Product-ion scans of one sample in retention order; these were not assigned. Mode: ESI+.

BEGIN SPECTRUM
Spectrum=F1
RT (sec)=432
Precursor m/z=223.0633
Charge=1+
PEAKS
[58.952, 36]
[60.929, 34]
[61.926, 38]
[78.903, 37]
[87.028, 38]
[116.852, 37]
[118.941, 41]
[121.101, 74]
[140.083, 50]
[153.889, 38]
[159.117, 43]
[160.201, 44]
[163.075, 47]
[163.111, 81]
[177.150, 41]
[195.067, 43]
[205.087, 42]
[205.122, 130]
[205.160, 50]
[207.032, 99]
[209.013, 40]
[223.062, 1000]
END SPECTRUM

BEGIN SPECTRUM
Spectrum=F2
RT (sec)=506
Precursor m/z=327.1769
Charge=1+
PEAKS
[233.035, 6]
[253.140, 38]
[327.178, 1000]
END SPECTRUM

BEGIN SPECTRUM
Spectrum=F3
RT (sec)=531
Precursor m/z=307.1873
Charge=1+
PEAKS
[91.012, 15]
[154.163, 16]
[185.136, 104]
[231.782, 15]
[270.931, 15]
[289.178, 15]
[304.922, 16]
[307.188, 1000]
END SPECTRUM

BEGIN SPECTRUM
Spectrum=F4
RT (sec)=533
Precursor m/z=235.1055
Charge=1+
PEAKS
[111.053, 226]
[151.039, 539]
[152.042, 30]
[235.106, 1000]
END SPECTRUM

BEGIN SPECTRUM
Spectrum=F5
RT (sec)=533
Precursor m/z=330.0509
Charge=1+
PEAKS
[289.023, 41]
[307.035, 704]
[325.045, 1000]
[330.050, 174]
END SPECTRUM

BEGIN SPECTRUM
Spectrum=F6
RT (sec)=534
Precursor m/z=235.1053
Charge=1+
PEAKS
[111.053, 173]
[151.039, 471]
[152.042, 11]
[235.105, 1000]
END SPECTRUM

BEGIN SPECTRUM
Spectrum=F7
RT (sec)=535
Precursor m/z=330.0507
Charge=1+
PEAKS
[289.023, 33]
[307.035, 587]
[325.045, 1000]
[330.051, 157]
END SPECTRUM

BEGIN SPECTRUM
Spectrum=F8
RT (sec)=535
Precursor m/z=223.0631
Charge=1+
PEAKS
[61.067, 52]
[68.044, 57]
[69.062, 49]
[81.071, 56]
[84.029, 60]
[93.992, 52]
[96.063, 60]
[97.076, 54]
[99.067, 59]
[195.115, 102]
[205.123, 155]
[207.032, 162]
[214.976, 75]
[223.062, 1000]
END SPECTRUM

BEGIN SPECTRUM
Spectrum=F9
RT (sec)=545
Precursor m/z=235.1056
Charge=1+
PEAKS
[111.053, 161]
[151.038, 433]
[235.105, 1000]
END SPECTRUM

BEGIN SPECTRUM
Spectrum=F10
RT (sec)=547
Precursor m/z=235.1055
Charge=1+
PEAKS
[111.053, 158]
[151.038, 443]
[235.105, 1000]
END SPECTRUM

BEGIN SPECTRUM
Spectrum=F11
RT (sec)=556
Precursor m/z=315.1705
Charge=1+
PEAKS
[114.961, 48]
[115.967, 19]
[153.102, 48]
[154.108, 516]
[155.112, 38]
[170.085, 933]
[171.089, 72]
[181.086, 25]
[186.165, 42]
[315.170, 1000]
END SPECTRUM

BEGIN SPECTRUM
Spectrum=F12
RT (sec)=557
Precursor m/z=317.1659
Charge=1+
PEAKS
[116.957, 25]
[153.102, 37]
[154.108, 336]
[155.112, 33]
[156.114, 27]
[170.085, 136]
[171.089, 57]
[172.081, 545]
[183.081, 15]
[186.164, 34]
[285.110, 11]
[317.168, 1000]
END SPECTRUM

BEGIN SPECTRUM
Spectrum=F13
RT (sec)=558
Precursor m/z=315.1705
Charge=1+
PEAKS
[114.961, 31]
[153.102, 35]
[154.108, 394]
[155.112, 26]
[170.085, 725]
[171.089, 51]
[181.086, 20]
[186.165, 33]
[315.170, 1000]
END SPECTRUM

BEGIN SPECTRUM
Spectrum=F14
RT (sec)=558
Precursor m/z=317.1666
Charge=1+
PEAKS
[116.957, 23]
[153.102, 35]
[154.108, 342]
[155.112, 29]
[156.114, 28]
[170.085, 126]
[171.089, 52]
[172.081, 537]
[183.081, 15]
[186.164, 33]
[285.111, 11]
[317.168, 1000]
END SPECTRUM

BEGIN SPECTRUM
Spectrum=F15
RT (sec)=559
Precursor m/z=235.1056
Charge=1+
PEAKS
[111.053, 161]
[151.038, 462]
[235.105, 1000]
END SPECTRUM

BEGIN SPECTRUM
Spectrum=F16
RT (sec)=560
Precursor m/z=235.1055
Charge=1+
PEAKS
[111.053, 157]
[151.038, 433]
[235.105, 1000]
END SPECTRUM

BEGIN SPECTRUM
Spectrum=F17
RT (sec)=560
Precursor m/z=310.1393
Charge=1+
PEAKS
[71.945, 66]
[75.889, 50]
[84.969, 53]
[85.073, 50]
[89.091, 58]
[94.914, 55]
[108.103, 49]
[153.102, 293]
[154.108, 162]
[169.079, 604]
[170.085, 364]
[170.949, 58]
[203.070, 53]
[286.808, 59]
[310.137, 1000]
END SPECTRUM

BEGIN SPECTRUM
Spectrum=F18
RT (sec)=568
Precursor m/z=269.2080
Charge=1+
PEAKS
[59.949, 33]
[85.875, 44]
[95.013, 35]
[96.008, 34]
[102.875, 37]
[112.110, 38]
[136.178, 34]
[145.026, 34]
[145.060, 41]
[229.126, 43]
[251.202, 63]
[269.208, 1000]
END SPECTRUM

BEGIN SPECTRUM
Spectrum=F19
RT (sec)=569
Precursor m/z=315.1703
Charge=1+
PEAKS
[114.961, 25]
[153.102, 28]
[154.108, 318]
[170.085, 590]
[181.086, 17]
[186.164, 36]
[187.111, 15]
[283.114, 16]
[315.170, 1000]
END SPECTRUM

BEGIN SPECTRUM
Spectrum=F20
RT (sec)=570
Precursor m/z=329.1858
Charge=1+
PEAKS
[98.984, 67]
[150.189, 41]
[150.923, 39]
[161.098, 46]
[168.124, 163]
[184.100, 217]
[187.111, 76]
[233.131, 41]
[255.269, 42]
[268.262, 221]
[285.051, 42]
[329.190, 1000]
END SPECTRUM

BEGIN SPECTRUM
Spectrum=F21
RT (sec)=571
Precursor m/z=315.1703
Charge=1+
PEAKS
[114.961, 27]
[153.102, 34]
[154.108, 324]
[170.085, 594]
[181.085, 20]
[186.164, 27]
[187.111, 15]
[283.114, 20]
[315.170, 1000]
END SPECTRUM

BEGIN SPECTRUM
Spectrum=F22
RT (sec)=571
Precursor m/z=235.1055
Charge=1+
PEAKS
[111.053, 180]
[151.039, 467]
[235.106, 1000]
END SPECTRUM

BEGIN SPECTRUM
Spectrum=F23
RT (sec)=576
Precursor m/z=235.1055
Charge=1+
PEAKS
[111.053, 168]
[151.038, 460]
[235.105, 1000]
END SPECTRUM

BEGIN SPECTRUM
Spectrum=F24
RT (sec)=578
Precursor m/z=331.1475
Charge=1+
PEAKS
[114.961, 115]
[115.967, 45]
[116.973, 36]
[154.108, 23]
[170.085, 1000]
[181.086, 81]
[202.141, 250]
[331.147, 797]
END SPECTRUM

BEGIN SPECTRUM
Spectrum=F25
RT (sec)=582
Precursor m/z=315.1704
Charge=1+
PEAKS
[114.961, 30]
[153.102, 32]
[154.108, 313]
[170.085, 586]
[181.086, 15]
[186.164, 25]
[187.111, 35]
[283.114, 14]
[315.170, 1000]
END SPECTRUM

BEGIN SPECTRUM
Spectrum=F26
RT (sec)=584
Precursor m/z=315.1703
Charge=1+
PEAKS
[114.961, 32]
[153.102, 35]
[154.108, 320]
[170.085, 633]
[181.087, 19]
[186.164, 40]
[187.111, 34]
[283.113, 22]
[315.170, 1000]
END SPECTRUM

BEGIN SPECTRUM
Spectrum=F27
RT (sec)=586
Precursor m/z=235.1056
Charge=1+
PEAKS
[111.053, 166]
[151.039, 464]
[235.106, 1000]
END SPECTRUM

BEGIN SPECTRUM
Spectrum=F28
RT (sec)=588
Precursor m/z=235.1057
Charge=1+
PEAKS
[111.053, 156]
[151.038, 475]
[235.106, 1000]
END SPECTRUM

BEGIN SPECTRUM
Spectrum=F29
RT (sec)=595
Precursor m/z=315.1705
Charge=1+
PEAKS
[114.961, 26]
[153.102, 41]
[154.108, 335]
[170.085, 625]
[181.086, 21]
[186.165, 28]
[187.112, 58]
[283.116, 20]
[315.170, 1000]
END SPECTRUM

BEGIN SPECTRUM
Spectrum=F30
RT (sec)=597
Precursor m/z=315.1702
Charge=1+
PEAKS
[114.961, 32]
[153.101, 32]
[154.108, 328]
[170.085, 624]
[186.164, 35]
[187.111, 63]
[283.113, 19]
[315.170, 1000]
END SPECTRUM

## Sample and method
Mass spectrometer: LTQ Orbitrap Elite
Run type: blank
Project: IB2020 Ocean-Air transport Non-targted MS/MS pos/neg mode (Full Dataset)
